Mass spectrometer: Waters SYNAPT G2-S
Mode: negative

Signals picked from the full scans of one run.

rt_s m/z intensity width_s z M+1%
237 427.121 5.0e3 23 - -
237 479.115 4.8e3 15 - -
237 399.165 4.3e3 15 - -
237 449.201 4.1e3 15 - -
237 261.043 3.3e3 15 - -
237 289.165 2.5e3 23 - -
237 245.139 2.3e3 23 - -
237 495.110 1.9e3 15 - -
242 204.067 8.3e4 16 - -
242 425.144 8.3e4 13 - -
242 396.111 4.7e3 20 - -
242 387.074 3.0e3 13 - -
242 201.022 1.7e3 20 - -
242 389.217 1.7e3 16 1 18
250 413.216 3.4e3 33 - -
250 287.150 2.1e3 28 - -
253 375.164 2.2e3 20 - -
253 447.186 2.0e3 16 - -
253 425.216 1.7e3 16 - -
258 187.097 1.2e5 15 - -
258 209.079 5.0e4 15 - -
258 277.066 4.9e3 12 - -
258 532.148 4.6e3 20 - -
258 241.108 2.3e3 40 1 18
258 529.127 1.6e3 12 - -
262 259.028 1.1e4 25 - -
262 427.195 1.0e4 16 1 25
262 396.111 7.3e3 16 1 26
262 399.129 3.8e3 25 1 23
262 401.180 2.8e3 16 - -
262 431.191 1.9e3 56 1 23
262 433.206 1.9e3 16 - -
262 495.184 1.6e3 16 - -
262 421.112 1.6e3 25 - -
265 373.149 4.4e3 15 - -
265 445.188 2.5e3 20 - -
270 243.123 8.0e3 17 - -
270 449.201 4.0e3 25 - -
270 201.112 1.7e3 24 - -
273 269.150 1.3e6 17 1 12
273 337.137 3.3e4 17 - -
273 251.140 2.4e4 17 - -
273 145.062 2.0e4 17 - -
273 207.150 1.2e4 17 - -
273 361.149 1.1e4 17 - -
273 368.079 6.6e3 12 - -
273 385.186 4.8e3 25 - -
273 375.165 4.2e3 17 1 17
273 368.067 3.1e3 17 - -
273 405.124 2.6e3 17 - -
273 389.144 2.5e3 25 - -
273 403.195 1.9e3 28 - -
278 345.154 9.8e5 12 1 13
278 405.175 1.6e5 17 1 17
278 413.141 5.7e4 12 1 16
278 485.165 3.6e4 17 - -
278 427.157 1.9e4 13 - -
278 245.139 5.3e3 17 - -
278 445.206 3.4e3 17 - -
278 429.110 2.8e3 17 - -
278 385.168 2.7e3 13 - -
282 425.144 1.0e4 20 - -
282 201.023 9.3e3 20 - -
282 385.148 4.5e3 48 - -
282 383.152 3.2e3 12 - -
286 273.043 4.5e3 12 - -
286 363.165 2.1e3 28 - -
290 319.190 1.3e4 25 - -
290 267.123 3.9e3 25 - -
290 494.052 2.6e3 28 - -
290 201.112 2.4e3 16 - -
290 372.112 2.1e3 12 - -
293 345.155 1.4e6 12 1 14
293 389.090 9.0e4 15 - -
293 413.141 8.9e4 12 1 16
293 481.128 9.3e3 12 - -
293 411.071 9.2e3 15 - -
293 391.090 5.7e3 15 - -
293 445.077 4.8e3 20 - -
293 549.115 4.2e3 23 - -
293 444.071 3.9e3 25 - -
293 429.110 3.4e3 12 - -
293 490.076 2.8e3 12 - -
293 403.112 2.8e3 45 - -
298 383.170 2.4e3 53 - -
302 398.127 1.1e4 12 1 21
302 247.059 6.2e3 20 - -
302 381.136 5.0e3 21 - -
302 283.119 3.5e3 28 - -
302 130.966 1.6e3 80 - -
306 513.233 6.4e3 12 - -
306 185.118 5.4e3 13 - -
306 174.956 3.7e3 69 1 9
310 345.154 1.1e5 16 1 14
310 243.123 1.8e4 16 1 14
310 413.141 1.5e4 16 1 20
310 425.180 1.2e4 13 1 22
310 265.106 9.1e3 16 1 12
310 199.134 6.5e3 15 - -
310 229.017 5.5e3 25 - -
310 433.206 5.0e3 28 1 25
310 361.149 2.4e3 23 1 20
310 493.168 2.2e3 16 - -
314 477.102 9.8e3 25 1 23
314 273.170 5.1e3 36 - -
314 455.154 4.0e3 12 - -
314 263.128 3.6e3 23 - -
314 272.096 2.8e3 28 - -
314 387.201 2.2e3 28 - -
318 385.186 3.8e3 16 1 16
318 499.084 3.2e3 32 1 22
318 411.200 2.5e3 16 - -
318 396.112 2.3e3 20 - -
318 155.108 2.1e3 16 - -
318 443.172 1.7e3 20 - -
321 342.101 5.7e3 12 - -
321 198.113 5.0e3 12 - -
321 407.191 2.8e3 16 - -
321 239.902 2.0e3 80 - -
321 443.191 1.6e3 15 - -
326 509.237 4.7e3 13 - -
326 285.043 4.0e3 16 - -
326 248.960 1.9e3 23 - -
330 227.035 8.4e3 12 - -
330 405.175 5.0e3 13 - -
330 112.986 4.3e3 45 - -
330 274.112 3.5e3 12 - -
330 209.079 2.6e3 13 - -
330 145.931 2.4e3 97 - -
334 221.080 3.8e3 37 - -
334 539.247 3.0e3 16 - -
334 185.118 2.2e3 13 - -
334 355.103 2.1e3 36 - -
338 439.159 1.7e5 12 1 20
338 543.278 6.0e4 23 1 26
338 473.143 5.2e4 16 1 22
338 461.141 4.3e4 16 - -
338 445.189 7.6e3 20 - -
338 529.129 6.4e3 40 - -
338 339.107 3.8e3 20 - -
338 383.133 3.2e3 20 - -
338 385.168 2.0e3 20 - -
338 451.121 2.0e3 20 - -
343 313.107 4.5e3 15 - -
343 401.144 3.5e3 20 1 20
343 377.180 3.5e3 15 - -
343 449.201 2.9e3 20 - -
350 385.185 1.4e4 20 - -
350 383.169 1.0e4 24 - -
350 213.022 9.1e3 20 - -
350 415.157 2.2e3 25 - -
350 451.157 1.9e3 12 - -
350 481.241 1.7e3 28 - -
354 473.238 4.7e3 17 - -
354 155.108 3.8e3 25 - -
354 245.139 3.6e3 17 - -
354 409.148 2.8e3 40 - -
354 228.009 1.6e3 36 - -
358 198.114 2.0e4 13 - -
358 283.118 1.5e4 13 - -
358 429.211 1.2e4 17 1 22
358 363.165 7.9e3 24 - -
358 199.097 7.3e3 17 - -
358 243.123 5.6e3 17 - -
358 396.110 2.5e3 25 - -
358 265.105 2.2e3 33 - -
363 541.264 8.6e5 17 1 26
363 609.250 5.9e4 17 1 32
363 413.216 1.8e4 17 - -
363 427.160 8.8e3 29 - -
363 677.237 8.5e3 20 - -
363 579.239 5.8e3 20 - -
363 407.191 5.2e3 22 - -
363 448.160 5.1e3 20 - -
363 281.102 4.1e3 17 - -
363 563.245 3.6e3 33 1 27
363 345.154 3.3e3 29 - -
366 297.134 3.1e4 33 - -
366 317.123 2.2e4 17 - -
366 439.160 1.2e4 17 - -
366 385.110 1.2e4 17 - -
366 445.206 1.1e4 20 1 20
366 453.174 1.1e4 20 - -
366 141.092 2.6e3 17 - -
366 443.190 2.4e3 24 - -
366 413.144 2.1e3 29 - -
366 263.129 1.9e3 25 - -
366 225.113 1.8e3 20 - -
366 274.111 1.6e3 42 - -
371 387.201 4.3e4 15 - -
371 431.191 2.0e4 20 1 20
371 477.232 2.0e4 15 1 22
371 201.113 1.3e4 20 - -
371 167.108 8.4e3 12 - -
371 377.180 7.3e3 15 - -
371 383.152 6.2e3 29 - -
371 389.216 5.6e3 12 - -
371 431.227 4.9e3 33 1 24
371 499.214 4.8e3 15 - -
371 537.232 4.3e3 24 1 32
